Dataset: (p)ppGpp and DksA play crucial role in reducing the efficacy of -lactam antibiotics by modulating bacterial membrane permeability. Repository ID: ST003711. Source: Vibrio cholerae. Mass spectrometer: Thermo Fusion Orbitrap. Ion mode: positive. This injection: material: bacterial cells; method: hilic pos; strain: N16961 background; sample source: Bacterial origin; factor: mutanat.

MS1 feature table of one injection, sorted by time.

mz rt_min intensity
840.6405 4.20 1.5e4
266.0748 4.20 1.3e4
297.2173 4.20 1.1e4
355.9813 4.20 1.1e4
421.6683 4.20 1.1e4
304.7427 4.20 9.7e3
365.7072 4.20 9.3e3
368.9239 4.20 9.2e3
283.0521 4.20 9.1e3
266.7531 4.20 8.6e3
124.0870 4.20 8.4e3
429.9139 4.20 8.3e3
513.5723 4.20 8.2e3
847.5933 4.20 8.0e3
115.0754 4.20 7.8e3
440.8589 4.20 7.8e3
540.5173 4.20 7.0e3
141.9129 4.20 6.1e3
450.6108 4.20 6.0e3
431.9113 4.20 6.0e3
306.7399 4.20 5.2e3
334.6934 4.23 3.8e4
320.7167 4.23 3.7e4
412.6206 4.23 2.8e4
544.5118 4.23 1.7e4
242.0771 4.23 1.7e4
342.0866 4.23 1.4e4
487.1785 4.23 1.2e4
864.5282 4.23 1.1e4
297.2399 4.23 1.1e4
175.1329 4.23 1.1e4
282.2217 4.23 1.0e4
497.5984 4.23 1.0e4
495.6010 4.23 9.1e3
634.4184 4.23 7.5e3
381.2174 4.23 6.9e3
376.6782 4.23 6.3e3
94.9297 4.23 6.1e3
139.1482 4.23 5.7e3
81.0449 4.23 5.6e3
134.0812 4.23 5.5e3
222.7961 4.23 5.3e3
676.4031 4.23 5.3e3
929.3136 4.23 5.1e3
410.6233 4.26 3.2e4
246.7840 4.26 2.9e4
202.1438 4.26 2.3e4
487.2876 4.26 1.9e4
363.7097 4.26 1.6e4
131.1179 4.26 8.6e3
866.5256 4.26 8.4e3
448.2542 4.26 8.3e3
423.6657 4.26 7.9e3
456.6025 4.26 7.6e3
571.5310 4.26 7.4e3
530.5353 4.26 7.2e3
382.6698 4.26 5.6e3
357.9786 4.26 5.4e3
189.8900 4.26 5.4e3
509.5777 4.26 5.2e3
647.4609 4.26 5.1e3
499.5958 4.26 5.0e3
890.4130 4.26 5.0e3
336.6906 4.29 6.0e4
340.6854 4.29 1.5e4
560.4857 4.29 1.3e4
172.0944 4.29 1.1e4
430.2437 4.29 1.1e4
215.1254 4.29 9.8e3
482.5587 4.29 9.4e3
148.0969 4.29 9.2e3
841.6016 4.29 9.1e3
526.5406 4.29 7.9e3
569.5337 4.29 7.6e3
324.7115 4.29 7.5e3
280.0331 4.29 7.5e3
284.0469 4.29 7.1e3
493.6037 4.29 7.0e3
187.1264 4.29 6.0e3
114.8939 4.31 4.6e4
484.2542 4.31 4.5e4
88.0758 4.31 4.0e4
468.5819 4.31 2.7e4
392.6520 4.31 1.5e4
488.5506 4.31 1.5e4
361.7124 4.31 1.5e4
408.6261 4.31 1.4e4
618.4444 4.31 1.1e4
558.4885 4.31 1.1e4
562.4832 4.31 9.0e3
818.3593 4.31 8.7e3
273.8031 4.31 7.8e3
373.8893 4.31 7.7e3
602.4705 4.31 7.3e3
692.3769 4.31 7.2e3
172.8514 4.31 6.8e3
622.4393 4.31 6.2e3
236.9153 4.31 6.1e3
309.2466 4.31 5.5e3
564.4806 4.31 5.3e3
139.9147 4.34 2.9e4
470.5792 4.34 2.6e4
297.0582 4.34 2.3e4
486.5532 4.34 2.3e4
484.5559 4.34 2.1e4
116.8910 4.34 1.9e4
83.0605 4.34 1.8e4
454.6052 4.34 1.3e4
398.6440 4.34 1.3e4
452.6079 4.34 1.3e4
546.5092 4.34 1.3e4
248.7813 4.34 1.2e4
466.5846 4.34 1.2e4
148.0605 4.34 9.0e3
375.8865 4.34 8.6e3
220.9015 4.34 7.6e3
826.6639 4.34 7.3e3
490.5481 4.34 7.2e3
205.0859 4.34 6.2e3
548.5066 4.34 6.2e3
264.2534 4.34 6.1e3
587.5049 4.34 6.0e3
441.6372 4.34 5.6e3
82.0527 4.37 1.7e4
528.5379 4.37 1.1e4
824.6668 4.37 8.5e3
636.4159 4.37 7.3e3
215.8446 4.37 6.8e3
291.7747 4.37 6.7e3
604.4679 4.37 6.6e3
349.7332 4.37 6.4e3
696.3716 4.37 6.1e3
227.2230 4.37 5.8e3
585.5078 4.37 5.7e3
719.3956 4.37 5.5e3
555.5567 4.37 5.3e3
754.9256 4.40 7.7e4
274.2741 4.40 7.7e4
453.1675 4.40 7.5e4
291.0701 4.40 5.8e4
267.0724 4.40 5.7e4
775.8552 4.40 5.5e4
777.8522 4.40 5.4e4
376.2595 4.40 5.4e4
773.8580 4.40 4.6e4
796.7846 4.40 4.5e4
327.1412 4.40 3.7e4
794.7874 4.40 3.6e4
326.1095 4.40 3.5e4
414.2153 4.40 3.4e4
304.2999 4.40 3.4e4
798.7817 4.40 3.0e4
150.0065 4.40 2.5e4
819.7111 4.40 2.5e4
230.2479 4.40 2.5e4
817.7139 4.40 2.0e4
323.0391 4.40 2.0e4
305.0283 4.40 1.8e4
302.3055 4.40 1.8e4
258.1701 4.40 1.8e4
815.7168 4.40 1.5e4
263.1390 4.40 1.4e4
224.0778 4.40 1.4e4
782.8076 4.40 1.2e4
821.7082 4.40 1.1e4
822.6694 4.40 1.1e4
801.7401 4.40 1.1e4
290.2690 4.40 9.9e3
803.7373 4.40 9.1e3
362.9740 4.40 7.7e3
298.0969 4.40 7.7e3
198.1852 4.40 6.6e3
178.1339 4.43 9.6e3
620.4416 4.43 9.0e3
474.5739 4.43 8.8e3
694.3742 4.43 8.1e3
452.3219 4.43 7.1e3
708.3510 4.43 6.6e3
136.1050 4.43 6.4e3
169.0760 4.43 6.0e3
402.2123 4.46 2.3e4
194.9456 4.46 1.2e4
232.9015 4.46 1.0e4
268.8783 4.46 7.4e3
616.4472 4.46 7.4e3
738.5280 4.46 6.9e3
243.9961 4.46 6.1e3
112.0758 4.46 5.3e3
472.5765 4.49 1.8e4
306.8341 4.49 1.2e4
378.1021 4.49 1.0e4
722.5098 4.49 6.9e3
356.3524 4.49 6.1e3
216.9277 4.49 6.1e3
81.0449 4.49 5.7e3
388.3421 4.49 5.7e3
758.2219 4.52 9.6e3
468.0087 4.52 8.2e3
705.6458 4.52 6.9e3
246.1271 4.52 5.9e3
689.6720 4.52 5.9e3
189.0524 4.52 5.5e3
523.1733 4.52 5.4e3
299.9567 4.55 1.2e4
434.9373 4.55 9.5e3
116.0529 4.55 8.9e3
131.0492 4.55 7.1e3
304.0793 4.55 6.9e3
241.9980 4.58 3.5e4
315.9307 4.58 1.7e4
411.9130 4.58 1.2e4
559.7781 4.58 1.1e4
389.8632 4.58 8.1e3
525.2808 4.58 7.8e3
262.8758 4.58 7.5e3
611.1848 4.58 7.0e3
123.0917 4.58 6.8e3
599.7654 4.58 6.8e3
391.8606 4.58 6.2e3
568.8260 4.58 5.4e3
153.1274 4.58 5.3e3
522.5975 4.58 5.3e3
267.1720 4.58 5.3e3
180.1019 4.61 3.3e4
483.8481 4.61 3.1e4
103.0543 4.61 2.1e4
138.0550 4.61 1.4e4
320.0089 4.61 1.4e4
721.5067 4.61 1.4e4
226.0241 4.61 1.3e4
631.7133 4.61 1.2e4
539.8096 4.61 1.0e4
617.7366 4.61 9.6e3
133.0990 4.61 7.6e3
167.0833 4.61 7.5e3
691.6695 4.61 6.0e3
635.7081 4.61 5.7e3
629.7160 4.61 5.5e3
175.0866 4.61 5.5e3
290.1710 4.64 6.7e4
333.9857 4.64 6.4e4
222.0972 4.64 6.3e4
407.9183 4.64 4.9e4
409.9156 4.64 3.7e4
318.0118 4.64 3.3e4
391.9443 4.64 2.4e4
328.1270 4.64 2.4e4
467.8742 4.64 2.1e4
393.9416 4.64 1.8e4
465.8770 4.64 1.7e4
247.2169 4.64 1.5e4
364.0654 4.64 1.4e4
615.7392 4.64 1.3e4
118.0652 4.64 1.2e4
149.0598 4.64 1.1e4
465.1692 4.64 1.0e4
633.7108 4.64 9.8e3
707.6429 4.64 8.4e3
317.9281 4.64 7.6e3
510.8673 4.64 7.2e3
243.1340 4.64 6.3e3
168.0655 4.64 6.0e3
210.0118 4.64 5.6e3
136.1121 4.67 4.8e4
208.0137 4.67 3.7e4
481.8509 4.67 2.5e4
219.1339 4.67 2.0e4
186.0761 4.67 2.0e4
557.7807 4.67 1.6e4
277.0619 4.67 1.6e4
485.8455 4.67 1.5e4
541.8068 4.67 1.3e4
192.0397 4.67 1.2e4
469.8715 4.67 1.1e4
361.0046 4.67 9.8e3
258.0375 4.67 8.6e3
543.8040 4.67 8.4e3
315.0178 4.67 8.1e3
555.0757 4.67 8.1e3
146.0601 4.67 7.6e3
701.4096 4.67 7.2e3
347.1925 4.67 6.7e3
613.7422 4.67 6.0e3
281.0090 4.67 5.8e3
130.0863 4.67 5.1e3
239.1060 4.70 4.1e4
157.0761 4.70 1.6e4
674.3718 4.70 9.1e3
219.0765 4.70 8.0e3
246.1449 4.70 7.1e3
243.0603 4.70 6.8e3
158.0816 4.70 5.7e3
188.0706 4.73 7.3e4
619.7824 4.73 1.4e4
285.0831 4.73 1.3e4
218.0924 4.73 1.1e4
605.8057 4.73 8.5e3
102.0340 4.73 6.2e3
423.0064 4.76 1.9e4
509.8733 4.76 9.3e3
617.7851 4.76 9.2e3
217.1183 4.76 8.7e3
691.0098 4.76 8.2e3
565.1269 4.76 6.2e3
145.0760 4.76 5.8e3
162.0761 4.79 5.3e4
826.9441 4.79 1.6e4
144.0656 4.79 1.4e4
258.1701 4.79 1.4e4
812.9674 4.79 1.4e4
839.2887 4.79 7.2e3
159.1128 4.79 6.1e3
270.0916 4.79 5.6e3
221.0921 4.79 5.4e3
437.9388 4.79 5.2e3
159.0917 4.82 5.9e4
753.0117 4.82 5.4e4
302.1963 4.82 3.8e4
434.3126 4.82 3.1e4
276.1080 4.82 2.9e4
268.1041 4.82 2.9e4
334.1610 4.82 2.5e4
314.0638 4.82 2.3e4
158.0839 4.82 1.5e4
189.1234 4.82 1.3e4
810.9701 4.82 1.3e4
130.0652 4.82 1.2e4
314.0732 4.82 1.1e4
902.8745 4.82 9.8e3
900.1690 4.82 9.0e3
814.9650 4.82 8.1e3
345.0401 4.82 5.9e3
81.5207 4.82 5.8e3
300.0939 4.85 6.5e4
183.0626 4.85 3.3e4
828.9414 4.85 2.4e4
315.1047 4.85 2.3e4
298.0781 4.85 2.1e4
299.1100 4.85 1.9e4
338.0499 4.85 1.4e4
284.1589 4.85 1.2e4
302.3054 4.85 1.2e4
343.1480 4.85 1.2e4
552.1795 4.85 7.0e3
683.0746 4.85 6.6e3
330.3366 4.85 6.5e3
336.0343 4.85 5.7e3
175.0713 4.85 5.6e3
282.0834 4.88 6.5e4
323.0521 4.88 5.4e4
627.1285 4.88 5.1e4
320.0393 4.88 3.2e4
737.0376 4.88 3.2e4
962.1711 4.88 3.1e4
288.0938 4.88 3.0e4
382.0107 4.88 2.0e4
135.0302 4.88 1.8e4
286.0782 4.88 1.7e4
565.1751 4.88 1.5e4
757.0059 4.88 1.4e4
285.3759 4.88 1.4e4
284.0412 4.88 1.3e4
282.8308 4.88 1.3e4
566.1829 4.88 1.3e4
313.0893 4.88 1.3e4
706.0979 4.88 1.3e4
270.0832 4.88 7.7e3
334.0994 4.88 7.7e3
329.0842 4.88 7.6e3
780.0305 4.88 7.3e3
337.0657 4.88 7.3e3
151.0489 4.88 6.9e3
721.0639 4.88 6.7e3
827.9470 4.88 5.3e3
360.2130 4.91 5.2e4
153.0538 4.91 3.7e4
184.0466 4.91 2.7e4
316.0888 4.91 2.4e4
663.1052 4.91 2.3e4
946.1970 4.91 1.4e4
361.0140 4.91 1.3e4
331.0998 4.91 1.3e4
374.2286 4.91 1.2e4
681.0586 4.91 8.4e3
321.0471 4.91 8.4e3
281.0996 4.91 8.0e3
603.1309 4.91 7.3e3
583.1857 4.91 7.3e3
326.0498 4.91 6.3e3
926.1943 4.91 6.2e3
398.1690 4.91 6.1e3
113.0459 4.91 6.0e3
168.0516 4.91 5.6e3
245.0881 4.91 5.5e3
641.1142 4.91 5.5e3
289.1254 4.91 5.4e3
297.0942 4.91 5.2e3
283.0912 4.94 5.4e4
153.0407 4.94 2.9e4
272.0991 4.94 2.6e4
